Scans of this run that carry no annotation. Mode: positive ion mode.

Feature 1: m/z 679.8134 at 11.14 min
447.2957 = 999
505.3375 = 866
117.0971 = 679
563.3800 = 662
621.4198 = 648
389.2538 = 627
438.2912 = 573
467.3113 = 563
175.1384 = 561
409.2699 = 539
496.3322 = 411
380.2496 = 369
157.1280 = 313
525.3539 = 310
233.1798 = 290
186.1298 = 281
677.4118 = 271
313.2027 = 265
554.3774 = 259
87.0514 = 257
157.1105 = 237
115.0823 = 236
331.2115 = 232
351.2293 = 229
677.4579 = 224
371.2435 = 222
677.2136 = 212
99.0871 = 209
506.3402 = 205
467.8153 = 203
108.0922 = 190
583.3975 = 181
409.7724 = 181
438.7951 = 173
496.8348 = 171
525.8563 = 170

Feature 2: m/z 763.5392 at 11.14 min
117.0974 = 999
497.3238 = 777
175.1385 = 776
526.3427 = 630
467.3144 = 596
739.4829 = 591
555.3643 = 578
737.5059 = 540
679.4596 = 536
447.2972 = 516
505.3372 = 509
563.3795 = 476
762.0223 = 476
468.3060 = 472
621.4239 = 442
389.2536 = 440
761.7602 = 420
380.2514 = 390
496.3272 = 385
584.3912 = 381
760.1838 = 381
157.1295 = 375
177.1195 = 374
507.3190 = 372
99.0874 = 371
438.2885 = 362
761.5148 = 353
391.2316 = 352
759.8439 = 327
525.3527 = 325
233.1786 = 318
439.2814 = 309
133.0903 = 307
680.4681 = 307
410.7622 = 304
449.2787 = 301

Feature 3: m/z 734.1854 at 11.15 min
117.0970 = 999
731.1660 = 929
438.2892 = 874
175.1383 = 867
687.1409 = 848
409.2704 = 807
686.8044 = 798
563.3766 = 722
731.5022 = 696
511.3393 = 689
730.8351 = 681
482.3198 = 658
447.2973 = 637
453.2973 = 636
496.3347 = 627
679.4615 = 619
621.4174 = 616
651.4321 = 582
395.2512 = 575
87.0514 = 571
687.4747 = 558
424.2758 = 555
467.3116 = 553
709.4724 = 547
389.2557 = 534
535.3471 = 525
453.7977 = 505
99.0865 = 496
233.1815 = 480
380.2497 = 477
540.3580 = 466
477.3073 = 451
593.3887 = 450
505.3380 = 450
419.2640 = 441
361.2206 = 432

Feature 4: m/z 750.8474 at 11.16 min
750.8485 = 999
504.3308 = 87
117.0980 = 66
438.2903 = 65
737.5038 = 63
475.3094 = 62
417.2695 = 60
621.4189 = 60
446.2897 = 58
467.3127 = 55
533.3505 = 54
409.2691 = 51
505.3400 = 50
562.3719 = 49
389.2549 = 49
679.4595 = 47
563.3815 = 46
175.1379 = 46
447.2928 = 45
446.7904 = 43
157.1272 = 42
380.2520 = 41
463.2887 = 41
388.2461 = 38
496.3326 = 38
525.3532 = 38
504.8322 = 38
591.3954 = 37
695.4573 = 37
347.2070 = 35
467.8135 = 34
405.2506 = 33
562.8732 = 30
359.2267 = 30
496.8364 = 30
313.2022 = 30

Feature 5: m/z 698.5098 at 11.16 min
696.7117 = 999
696.9658 = 808
696.4631 = 702
117.0976 = 500
438.2895 = 467
679.4619 = 438
447.2949 = 412
389.2532 = 402
496.3340 = 401
665.4480 = 367
431.2810 = 358
460.3026 = 357
491.3229 = 353
505.3357 = 352
175.1381 = 347
402.2639 = 339
433.2807 = 331
563.3784 = 326
467.3135 = 325
621.4171 = 324
518.3447 = 318
467.8145 = 300
409.2724 = 276
489.3244 = 264
233.1780 = 253
380.2490 = 253
547.3682 = 249
525.3523 = 243
375.2415 = 239
373.2410 = 231
607.4061 = 218
489.8273 = 216
496.8358 = 216
525.8561 = 212
549.3645 = 203
342.2255 = 189

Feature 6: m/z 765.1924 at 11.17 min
765.1895 = 999
117.0980 = 78
468.3022 = 60
505.3369 = 51
447.2942 = 46
438.2898 = 46
439.2848 = 45
526.3445 = 44
467.3134 = 43
621.4183 = 42
497.3227 = 41
389.2546 = 41
409.2674 = 39
496.3297 = 37
679.4562 = 37
410.2605 = 36
737.5027 = 36
563.3787 = 35
380.2491 = 35
555.3627 = 34
175.1392 = 33
761.7632 = 33
555.8651 = 32
739.4863 = 32
439.7874 = 31
762.0094 = 31
186.1292 = 30
446.2855 = 30
99.0883 = 29
449.2756 = 29
507.3192 = 29
761.5206 = 28
681.4433 = 27
351.2284 = 27
381.2408 = 26
565.3624 = 26

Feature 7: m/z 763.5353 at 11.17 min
117.0978 = 999
175.1378 = 743
737.5024 = 677
389.2547 = 666
563.3796 = 568
439.2825 = 559
497.3266 = 555
761.5252 = 550
467.3129 = 507
447.2944 = 503
739.4850 = 493
679.4637 = 484
468.3038 = 480
681.4408 = 480
496.3288 = 478
623.4012 = 478
409.2677 = 466
762.0166 = 450
391.2326 = 433
449.2711 = 428
438.2914 = 424
613.4037 = 423
565.3561 = 417
186.1280 = 399
555.3583 = 393
380.2485 = 390
621.4212 = 390
761.7704 = 387
226.9541 = 372
99.0866 = 369
507.3139 = 369
526.3438 = 355
410.2561 = 354
525.3563 = 353
157.1083 = 352
410.7655 = 346

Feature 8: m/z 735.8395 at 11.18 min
735.8392 = 999
482.3187 = 65
511.3393 = 61
117.0971 = 55
453.2974 = 53
438.2896 = 53
447.2980 = 52
419.2625 = 49
621.4191 = 47
424.2773 = 46
409.2705 = 46
389.2555 = 44
99.0875 = 44
679.4601 = 43
687.4758 = 41
687.1431 = 41
496.3316 = 38
175.1379 = 37
477.3077 = 37
686.8055 = 37
467.3102 = 35
651.4342 = 35
361.2254 = 35
453.7973 = 35
505.3381 = 35
593.3900 = 35
709.4708 = 34
540.3573 = 33
157.1277 = 32
380.2503 = 32
438.7938 = 32
395.2535 = 30
313.2017 = 28
482.8208 = 28
525.3555 = 28
496.8358 = 28

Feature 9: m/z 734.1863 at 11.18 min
687.1396 = 999
505.3356 = 942
117.0976 = 899
447.2944 = 882
686.8056 = 879
175.1390 = 744
453.2973 = 730
467.3111 = 720
511.3409 = 704
424.2768 = 696
482.3199 = 690
709.4730 = 679
563.3798 = 648
679.4617 = 634
157.1278 = 612
621.4177 = 611
419.2667 = 591
409.2708 = 579
115.0822 = 559
438.2899 = 540
233.1799 = 539
651.4274 = 533
540.3532 = 531
731.1700 = 526
477.3044 = 499
186.1305 = 491
87.0518 = 488
99.0872 = 481
389.2562 = 481
395.2514 = 469
730.8320 = 457
380.2483 = 456
361.2223 = 455
535.3498 = 440
525.3548 = 440
496.3356 = 436

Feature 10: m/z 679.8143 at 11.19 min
447.2959 = 999
505.3366 = 834
117.0976 = 796
621.4211 = 740
389.2544 = 724
467.3140 = 724
563.3784 = 705
409.2707 = 639
438.2927 = 597
496.3329 = 578
175.1384 = 549
380.2496 = 403
525.3538 = 368
186.1298 = 324
233.1793 = 322
677.4131 = 295
554.3730 = 293
157.1271 = 289
677.4631 = 278
371.2447 = 270
351.2304 = 263
467.8159 = 261
87.0517 = 258
677.7159 = 248
157.1111 = 247
313.2032 = 246
115.0818 = 230
331.2134 = 227
448.3010 = 223
496.8366 = 216
677.2150 = 211
438.7932 = 210
99.0872 = 203
409.7728 = 197
583.3972 = 189
506.3368 = 185

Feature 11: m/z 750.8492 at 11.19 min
750.8503 = 999
447.2951 = 76
446.2899 = 75
417.2677 = 67
504.3297 = 64
438.2892 = 63
562.3726 = 63
737.5026 = 62
467.3152 = 59
533.3524 = 59
505.3350 = 59
475.3096 = 58
117.0979 = 58
389.2546 = 57
409.2700 = 55
380.2510 = 54
679.4643 = 52
621.4217 = 50
388.2475 = 47
504.8338 = 46
563.3806 = 46
175.1393 = 45
496.3330 = 45
463.2908 = 43
157.1277 = 39
695.4616 = 38
405.2475 = 38
496.8362 = 36
525.3524 = 34
233.1797 = 34
186.1283 = 33
99.0870 = 33
579.3775 = 30
591.3931 = 30
475.8118 = 30
359.2243 = 29

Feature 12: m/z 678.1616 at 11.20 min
674.9545 = 999
674.7007 = 882
675.2043 = 661
467.3115 = 579
447.2961 = 551
389.2542 = 483
117.0976 = 464
505.3364 = 434
563.3772 = 431
438.2903 = 398
175.1390 = 393
409.2689 = 366
675.4515 = 330
380.2480 = 300
496.3310 = 298
674.4456 = 294
621.4199 = 274
313.2019 = 255
554.3768 = 247
233.1780 = 227
583.3979 = 216
467.8166 = 213
115.0811 = 210
525.3514 = 209
496.8308 = 196
438.7915 = 195
157.1276 = 190
371.2441 = 185
186.1295 = 172
351.2334 = 161
291.2193 = 157
331.2143 = 157
525.8524 = 156
87.0513 = 139
108.0920 = 136
380.7549 = 136

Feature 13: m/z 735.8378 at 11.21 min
735.8378 = 999
679.4599 = 52
482.3169 = 48
117.0970 = 47
438.2901 = 47
511.3358 = 46
453.2941 = 46
424.2746 = 43
380.2480 = 43
409.2690 = 42
395.2543 = 41
496.3311 = 41
467.3141 = 41
621.4197 = 40
477.3060 = 38
709.4733 = 38
563.3747 = 37
447.2945 = 36
419.2654 = 36
389.2530 = 36
651.4305 = 36
505.3367 = 33
687.1387 = 30
535.3475 = 30
453.7986 = 29
366.2349 = 29
175.1376 = 29
593.3853 = 29
157.1283 = 28
99.0871 = 27
540.3579 = 27
482.8161 = 26
569.3804 = 26
686.8038 = 26
511.8413 = 25
525.3553 = 25

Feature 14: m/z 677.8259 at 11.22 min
674.7016 = 999
674.9523 = 704
674.4481 = 470
675.2032 = 448
675.4557 = 277
447.2944 = 264
467.3120 = 255
505.3359 = 243
117.0971 = 241
438.2919 = 228
409.2693 = 224
175.1377 = 219
525.3564 = 208
389.2533 = 205
496.3328 = 184
563.3823 = 176
467.8136 = 150
380.2522 = 147
621.4205 = 138
233.1785 = 134
496.8324 = 125
554.3716 = 115
313.2011 = 98
583.3935 = 98
99.0871 = 97
157.1273 = 97
438.7910 = 94
675.7059 = 94
351.2291 = 93
108.0923 = 90
409.7750 = 88
186.1293 = 86
675.9550 = 85
157.1089 = 82
380.7516 = 82
371.2456 = 79

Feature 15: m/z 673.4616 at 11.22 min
670.4538 = 999
670.7055 = 774
670.2065 = 620
175.1378 = 475
669.9492 = 415
621.4167 = 385
670.9521 = 383
117.0969 = 371
447.2901 = 337
563.3732 = 316
505.3336 = 310
671.2023 = 301
87.0521 = 273
115.0818 = 264
157.1269 = 263
671.4470 = 263
233.1805 = 254
389.2494 = 232
99.0880 = 225
108.0933 = 197
409.2708 = 151
606.4061 = 142
433.2828 = 142
467.3124 = 133
331.2127 = 132
448.2992 = 129
313.2049 = 119
424.2720 = 117
541.3603 = 114
533.3535 = 114
419.2716 = 112
622.4263 = 112
439.2794 = 110

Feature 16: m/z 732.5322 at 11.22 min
482.3188 = 999
453.2941 = 988
447.2942 = 910
424.2750 = 764
117.0968 = 748
438.2932 = 737
511.3374 = 737
467.3131 = 723
389.2520 = 706
709.4722 = 700
563.3779 = 682
395.2550 = 651
651.4294 = 647
679.4625 = 616
477.3055 = 612
505.3352 = 609
621.4179 = 596
525.3519 = 585
380.2494 = 576
409.2707 = 569
419.2627 = 563
554.3749 = 561
540.3563 = 549
569.3784 = 530
175.1381 = 528
535.3499 = 520
99.0876 = 509
366.2330 = 504
496.3317 = 494
157.1266 = 492
233.1797 = 485
728.9980 = 469
686.8024 = 468
361.2230 = 463
593.3884 = 451
453.7972 = 445

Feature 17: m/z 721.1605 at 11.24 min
721.1617 = 999
447.2935 = 89
505.3356 = 84
701.4763 = 77
117.0975 = 73
431.2815 = 72
679.4603 = 70
701.8156 = 67
467.3064 = 63
518.3419 = 61
563.3755 = 61
380.2488 = 55
438.2917 = 54
665.4422 = 54
409.2675 = 52
489.3266 = 52
607.4020 = 51
402.2607 = 51
375.2409 = 49
433.2799 = 48
621.4180 = 48
525.3542 = 46
175.1381 = 46
717.7375 = 46
389.2522 = 44
460.2983 = 44
547.3646 = 42
157.1274 = 40
718.7272 = 40
702.1498 = 40
115.0811 = 39
554.3712 = 39
496.3303 = 38
717.9861 = 36
496.8318 = 34
549.3594 = 34

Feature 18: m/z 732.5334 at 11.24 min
482.3180 = 999
453.2967 = 973
438.2878 = 910
447.2943 = 894
117.0971 = 885
424.2737 = 852
709.4704 = 827
419.2615 = 822
409.2686 = 779
679.4603 = 773
175.1377 = 744
621.4146 = 744
511.3355 = 722
99.0860 = 721
389.2528 = 715
505.3336 = 711
467.3079 = 696
563.3777 = 665
482.8163 = 651
728.9899 = 638
496.3314 = 621
535.3466 = 619
540.3560 = 608
395.2534 = 574
651.4296 = 559
569.3801 = 559
593.3886 = 552
157.1275 = 520
361.2239 = 520
186.1291 = 514
366.2336 = 510
511.8368 = 502
380.2493 = 491
477.3054 = 486
525.3521 = 478
687.1409 = 458

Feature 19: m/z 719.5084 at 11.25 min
716.4860 = 999
175.1392 = 704
117.0973 = 675
716.8230 = 654
716.1526 = 573
431.2820 = 491
717.1609 = 491
447.2916 = 466
717.4881 = 449
460.3057 = 430
438.2904 = 404
621.4177 = 394
679.4587 = 393
402.2633 = 389
701.4797 = 378
505.3354 = 360
717.7405 = 359
489.3203 = 353
717.9820 = 338
496.3370 = 330
233.1785 = 317
373.2404 = 312
409.2690 = 312
491.3185 = 304
157.1293 = 299
433.2793 = 289
549.3605 = 283
467.8132 = 280
518.3470 = 280
489.8249 = 279
375.2364 = 271
389.2505 = 265
701.8099 = 265
380.2491 = 260
665.4476 = 259
87.0514 = 256

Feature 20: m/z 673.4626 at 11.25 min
670.4541 = 999
670.2043 = 851
669.9515 = 481
670.7035 = 453
117.0966 = 410
175.1391 = 342
108.0930 = 300
115.0809 = 296
447.2927 = 292
563.3747 = 260
505.3335 = 251
157.1264 = 245
670.9570 = 245
233.1809 = 237
389.2540 = 214
99.0865 = 202
621.4101 = 188
671.2048 = 173
496.3298 = 171
671.4555 = 163
87.0505 = 153
186.1272 = 141
533.3488 = 128
655.6990 = 127
665.4379 = 125
431.2787 = 122
402.2596 = 121
419.2606 = 113
133.0928 = 112
380.2453 = 109
526.3397 = 104
525.3547 = 104
592.3913 = 103
591.3817 = 102

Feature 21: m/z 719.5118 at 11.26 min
716.4877 = 999
117.0966 = 715
679.4662 = 694
716.1560 = 687
447.2939 = 665
491.3222 = 605
467.3126 = 597
716.8206 = 597
489.3268 = 590
460.3041 = 557
389.2484 = 552
505.3347 = 550
409.2706 = 538
433.2800 = 515
621.4207 = 504
518.3464 = 480
665.4495 = 479
402.2587 = 473
717.4897 = 470
525.3533 = 464
175.1377 = 457
157.1272 = 449
607.4019 = 441
496.3304 = 418
549.3644 = 407
375.2375 = 398
717.9831 = 385
563.3782 = 384
115.0812 = 376
717.7384 = 368
547.3677 = 364
380.2490 = 363
467.8162 = 362
186.1287 = 356
438.2899 = 340
460.8020 = 323

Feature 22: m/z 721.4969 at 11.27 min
721.4967 = 999
460.3016 = 96
467.3118 = 94
447.2937 = 94
409.2697 = 87
431.2827 = 85
489.3219 = 84
389.2516 = 79
701.4788 = 78
438.2921 = 75
117.0967 = 73
175.1376 = 73
518.3428 = 72
433.2789 = 70
505.3357 = 66
679.4623 = 63
380.2474 = 59
491.3191 = 56
496.3321 = 56
402.2613 = 54
525.3538 = 54
563.3787 = 53
547.3645 = 52
233.1786 = 51
621.4189 = 50
157.1273 = 47
99.0869 = 45
371.2417 = 45
375.2382 = 45
489.8276 = 45
438.7884 = 44
607.4026 = 44
373.2404 = 43
665.4446 = 43
460.8033 = 40
431.7851 = 40

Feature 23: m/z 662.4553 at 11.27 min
660.1876 = 999
659.4479 = 725
117.0969 = 672
660.4390 = 630
659.2000 = 579
438.2883 = 576
659.9417 = 571
461.2934 = 436
660.6923 = 405
389.2503 = 403
226.9553 = 381
381.2425 = 360
659.6847 = 360
409.2680 = 350
133.0909 = 346
447.2960 = 340
644.6879 = 337
467.8125 = 335
511.3397 = 324
555.3653 = 321
467.3084 = 315
563.3760 = 301
175.1375 = 296
496.3348 = 296
475.3076 = 277
658.9480 = 277
525.3532 = 275
505.3359 = 272
438.7916 = 266
533.3481 = 264
660.9377 = 263
583.9011 = 260

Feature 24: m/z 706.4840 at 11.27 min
706.4850 = 999
686.8034 = 506
687.1392 = 456
687.4727 = 282
703.2253 = 234
703.4790 = 215
702.9769 = 175
438.2901 = 125
687.8047 = 113
703.7250 = 113
409.2710 = 112
679.4601 = 103
467.3110 = 97
447.2953 = 95
505.3334 = 87
389.2529 = 85
621.4166 = 84
496.3297 = 72
702.8129 = 71
525.3522 = 69
703.9742 = 67
563.3749 = 65
117.0965 = 56
438.7948 = 56
467.8171 = 55
554.3753 = 54
87.0516 = 54
525.8535 = 53
175.1383 = 53
233.1794 = 50
157.1256 = 47
380.2474 = 47
692.2152 = 45
496.8321 = 45
704.4744 = 44
680.4675 = 44

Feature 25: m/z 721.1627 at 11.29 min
721.1631 = 999
438.2921 = 64
431.2844 = 62
447.2954 = 59
489.3241 = 57
117.0969 = 57
679.4623 = 56
467.3113 = 54
665.4509 = 53
409.2698 = 52
389.2531 = 49
402.2621 = 49
460.3041 = 49
621.4211 = 48
505.3349 = 45
433.2809 = 44
496.3332 = 43
175.1382 = 42
380.2491 = 40
491.3198 = 39
563.3782 = 38
438.7920 = 36
547.3637 = 35
607.4042 = 35
518.3463 = 35
375.2380 = 33
460.8058 = 32
549.3633 = 31
431.7845 = 30
489.8227 = 30
157.1276 = 29
115.0823 = 28
87.0515 = 28
576.3840 = 27
402.7620 = 26
496.8349 = 26

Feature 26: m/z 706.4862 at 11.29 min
706.4862 = 999
686.8063 = 274
687.1414 = 245
687.4727 = 175
703.2261 = 165
703.4778 = 153
447.2943 = 114
438.2913 = 113
702.9808 = 109
703.7285 = 107
496.3324 = 94
679.4621 = 91
409.2719 = 88
621.4196 = 88
380.2498 = 78
467.3094 = 71
563.3792 = 69
117.0965 = 67
496.8357 = 65
687.8080 = 63
438.7923 = 61
389.2533 = 59
554.3721 = 58
505.3336 = 57
525.3546 = 57
87.0518 = 56
703.9734 = 50
409.7695 = 48
175.1370 = 41
313.2014 = 37
554.8738 = 37
467.8146 = 36
371.2434 = 35
351.2271 = 34
99.0866 = 34
704.4741 = 34

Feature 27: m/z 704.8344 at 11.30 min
701.8156 = 999
701.4806 = 676
702.1511 = 660
703.2278 = 379
702.4838 = 328
687.1414 = 319
686.8046 = 289
702.9781 = 262
438.2911 = 187
505.3379 = 185
447.2957 = 160
467.3121 = 160
687.4733 = 159
175.1378 = 152
496.3342 = 150
380.2498 = 147
389.2516 = 145
621.4222 = 140
679.4631 = 138
409.2713 = 129
702.8189 = 116
554.3759 = 115
563.3774 = 113
117.0972 = 112
525.3560 = 94
226.9555 = 85
87.0515 = 75
438.7931 = 75
467.8128 = 75
233.1797 = 75
186.1283 = 69
409.7699 = 69
99.0877 = 68
680.4673 = 68
685.9620 = 68
622.4185 = 65

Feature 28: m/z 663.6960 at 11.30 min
663.6929 = 999
525.3519 = 83
496.3293 = 78
226.9591 = 70
389.2517 = 65
409.2704 = 65
117.0973 = 62
467.3111 = 59
660.1935 = 57
554.3726 = 55
584.3875 = 55
475.3053 = 54
653.4130 = 53
497.3310 = 52
563.3726 = 51
175.1382 = 50
99.0881 = 49
483.3093 = 49
424.2755 = 49
432.2767 = 49
661.4441 = 48
504.3325 = 48
446.2930 = 46
438.2835 = 45
476.3009 = 45
491.3232 = 44
489.3149 = 44
505.3427 = 43
660.6941 = 42
518.3429 = 40
627.4197 = 40
548.3557 = 40
612.4189 = 39

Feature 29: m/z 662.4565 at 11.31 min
659.4473 = 999
117.0975 = 784
659.2014 = 778
659.9406 = 704
175.1382 = 633
660.1946 = 604
438.2941 = 558
554.3707 = 536
658.9546 = 536
389.2501 = 510
409.2709 = 505
584.3964 = 480
659.6976 = 476
496.8353 = 471
226.9568 = 449
563.3683 = 436
447.2920 = 433
496.3291 = 423
583.3926 = 417
475.3044 = 414
512.3293 = 394
453.2887 = 385
380.2503 = 348
577.3846 = 348
660.4410 = 343
468.2974 = 338
490.3189 = 337
660.7034 = 322
438.7897 = 321
505.3340 = 321
461.2885 = 314
467.3053 = 311
651.4291 = 310
507.3166 = 306
621.4237 = 305

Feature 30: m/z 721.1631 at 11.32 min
721.1630 = 999
431.2828 = 61
460.3045 = 58
117.0970 = 54
489.3262 = 52
447.2934 = 52
467.3118 = 50
496.3332 = 47
505.3378 = 47
438.2911 = 45
409.2708 = 45
679.4620 = 45
621.4191 = 43
380.2497 = 41
402.2614 = 40
563.3781 = 40
389.2540 = 39
433.2783 = 39
547.3658 = 38
175.1382 = 37
373.2415 = 36
460.8066 = 36
665.4492 = 36
518.3480 = 35
375.2372 = 31
607.4065 = 28
491.3232 = 27
518.8507 = 27
409.7718 = 26
438.7903 = 26
157.1266 = 25
525.3534 = 24
489.8232 = 22
549.3635 = 22
99.0865 = 21
467.8152 = 21

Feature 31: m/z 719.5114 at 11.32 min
460.3043 = 999
447.2925 = 940
117.0975 = 935
438.2915 = 871
679.4638 = 821
431.2824 = 780
389.2530 = 776
491.3215 = 767
433.2793 = 755
409.2706 = 747
489.3248 = 739
505.3361 = 718
621.4197 = 670
665.4459 = 663
375.2403 = 649
607.4028 = 639
175.1385 = 635
717.7366 = 624
233.1792 = 620
467.3098 = 610
402.2614 = 608
563.3799 = 608
518.3454 = 605
496.3322 = 593
157.1272 = 574
717.4893 = 568
380.2487 = 558
467.8166 = 524
547.3662 = 484
431.7856 = 471
549.3619 = 447
373.2405 = 431
717.9886 = 426
716.4882 = 423
460.8082 = 410
186.1292 = 402

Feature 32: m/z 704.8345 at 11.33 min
701.8154 = 999
701.4792 = 599
702.1500 = 534
703.2286 = 468
438.2902 = 456
447.2957 = 441
702.9780 = 393
505.3372 = 392
702.4834 = 364
621.4200 = 360
409.2723 = 349
687.1403 = 336
467.3150 = 324
679.4602 = 320
496.3312 = 319
563.3782 = 316
117.0969 = 315
389.2541 = 311
686.8066 = 306
175.1384 = 251
380.2495 = 244
525.3542 = 208
554.3760 = 171
233.1790 = 165
409.7733 = 161
496.8327 = 160
467.8155 = 155
525.8556 = 147
448.3001 = 142
702.7332 = 141
680.4656 = 141
186.1281 = 139
351.2265 = 138
371.2450 = 137
99.0870 = 129
157.1274 = 129

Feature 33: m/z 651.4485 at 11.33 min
649.4359 = 999
651.4438 = 938
648.4402 = 746
649.1890 = 578
649.6892 = 404
446.2870 = 314
648.9341 = 312
504.3302 = 277
388.2456 = 275
424.2745 = 252
540.3593 = 237
547.3654 = 236
482.3206 = 233
475.3109 = 231
519.3457 = 231
468.3062 = 230
467.3129 = 227
453.3000 = 220
637.4111 = 216
504.8303 = 209
175.1377 = 200
511.3427 = 197
117.0975 = 193
438.2923 = 193
562.3730 = 193
497.3251 = 192
526.3350 = 192
548.3552 = 192

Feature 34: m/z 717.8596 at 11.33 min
431.2842 = 999
467.3124 = 889
460.3018 = 881
117.0974 = 862
433.2791 = 789
489.3264 = 779
679.4611 = 764
447.2966 = 764
518.3441 = 746
621.4204 = 705
505.3378 = 698
496.3312 = 691
438.2890 = 682
402.2625 = 676
665.4443 = 647
409.2693 = 640
547.3666 = 631
389.2532 = 605
525.3539 = 586
380.2483 = 569
375.2390 = 559
563.3738 = 533
186.1300 = 531
607.4016 = 525
175.1391 = 490
431.7864 = 452
157.1289 = 448
460.8075 = 447
549.3624 = 442
438.7905 = 430
491.3223 = 420
576.3887 = 412
402.7645 = 391
351.2292 = 374
373.2432 = 369
714.4894 = 368

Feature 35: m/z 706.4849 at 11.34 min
706.4847 = 999
438.2896 = 98
496.3319 = 89
467.3106 = 88
389.2534 = 78
679.4597 = 77
505.3347 = 74
447.2928 = 74
409.2682 = 72
563.3743 = 69
621.4188 = 68
380.2483 = 66
525.3521 = 61
686.8041 = 55
117.0968 = 49
467.8111 = 47
687.1372 = 47
496.8348 = 45
438.7919 = 43
703.2260 = 40
175.1377 = 40
702.9735 = 34
554.3746 = 33
313.2021 = 32
680.4617 = 31
525.8539 = 30
703.4752 = 30
99.0873 = 30
351.2282 = 29
371.2422 = 28
186.1293 = 27
409.7696 = 27
87.0503 = 26
157.1085 = 26
380.7475 = 26
687.4775 = 25

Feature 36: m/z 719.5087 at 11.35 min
117.0962 = 999
431.2793 = 928
175.1379 = 896
447.2928 = 877
489.3235 = 849
433.2756 = 839
621.4184 = 792
679.4613 = 786
717.9818 = 760
402.2602 = 756
467.3091 = 750
563.3737 = 723
717.7350 = 720
389.2516 = 713
438.2891 = 701
505.3362 = 688
460.3022 = 687
607.4016 = 686
665.4448 = 672
491.3185 = 670
409.2690 = 613
157.1280 = 591
496.3309 = 560
549.3564 = 550
233.1779 = 545
525.3511 = 521
375.2383 = 501
547.3616 = 481
373.2415 = 476
717.4863 = 470
460.8055 = 466
518.3453 = 464
518.8452 = 445
680.4612 = 427
489.8270 = 420
467.8130 = 415

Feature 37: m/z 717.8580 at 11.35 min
460.3017 = 999
431.2794 = 953
409.2677 = 945
467.3098 = 923
489.3224 = 873
117.0965 = 848
433.2806 = 846
518.3448 = 832
438.2894 = 807
447.2935 = 795
621.4180 = 788
175.1383 = 784
505.3324 = 757
679.4598 = 756
665.4429 = 738
496.3303 = 730
549.3608 = 704
380.2493 = 692
389.2534 = 675
491.3181 = 659
547.3649 = 610
607.4019 = 597
402.2607 = 592
554.3723 = 519
375.2383 = 514
563.3760 = 510
525.3529 = 488
157.1278 = 479
460.8027 = 455
99.0864 = 452
373.2368 = 445
467.8123 = 443
186.1291 = 424
431.7837 = 422
489.8249 = 410
313.1987 = 410

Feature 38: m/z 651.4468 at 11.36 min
649.4321 = 999
117.0967 = 657
648.4404 = 633
648.9357 = 582
453.2971 = 570
649.1814 = 526
133.0917 = 501
651.4395 = 459
468.3048 = 453
157.1283 = 445
175.1382 = 443
533.3516 = 378
511.8506 = 364
505.3309 = 342
409.2695 = 340
475.3049 = 340
447.2888 = 338
446.2859 = 334
525.3524 = 331
395.2492 = 328
511.3416 = 325
438.2955 = 313
424.2730 = 311
541.3444 = 307
147.1091 = 303
526.3368 = 291
570.3669 = 291
371.2440 = 289
540.3547 = 289
389.2505 = 287

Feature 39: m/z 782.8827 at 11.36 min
117.0962 = 999
497.3196 = 801
175.1370 = 715
468.2992 = 677
779.8601 = 638
779.5266 = 599
439.2799 = 591
505.3355 = 588
157.1271 = 546
563.3766 = 490
555.3673 = 484
447.2960 = 479
679.4554 = 479
526.3486 = 474
410.2603 = 466
115.0831 = 433
526.8403 = 426
438.2878 = 420
507.3190 = 419
737.4993 = 408
449.2707 = 402
735.8366 = 381
233.1811 = 379
380.2485 = 379
431.2736 = 379
467.3130 = 377
453.2965 = 368
99.0869 = 365
621.4156 = 363
780.2035 = 353
371.2426 = 347
681.4360 = 344
779.1907 = 327
391.2314 = 324
409.2689 = 320
496.3297 = 316

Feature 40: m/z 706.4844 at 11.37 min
706.4843 = 999
467.3097 = 88
438.2900 = 86
447.2934 = 83
679.4587 = 78
496.3310 = 74
621.4174 = 69
409.2686 = 69
505.3345 = 65
563.3758 = 65
389.2516 = 61
525.3501 = 56
380.2480 = 55
117.0968 = 54
438.7902 = 50
467.8127 = 47
496.8328 = 42
554.3723 = 42
175.1376 = 35
351.2277 = 33
371.2426 = 33
409.7701 = 32
680.4624 = 32
525.8520 = 31
186.1295 = 29
313.2010 = 28
703.4756 = 28
554.8762 = 27
687.1371 = 26
380.7479 = 25
703.2255 = 25
583.3947 = 24
157.1255 = 24
233.1769 = 24
331.2121 = 23
622.4201 = 22

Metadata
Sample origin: Mus musculus
Acquired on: impact
Preparation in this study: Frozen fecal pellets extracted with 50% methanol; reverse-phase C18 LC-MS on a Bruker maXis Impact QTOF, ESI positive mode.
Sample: method: LC-MS C18 positive ESI, maXis Impact; material: feces; extract: 50% methanol; infection phase: pre; treatment: Trypanosoma cruzi infection (CL+Luc); latitude and longitude as deposited: 32.84 N, 117.26 W; time: day 0 post-infection; health: Chagas disease (infected)
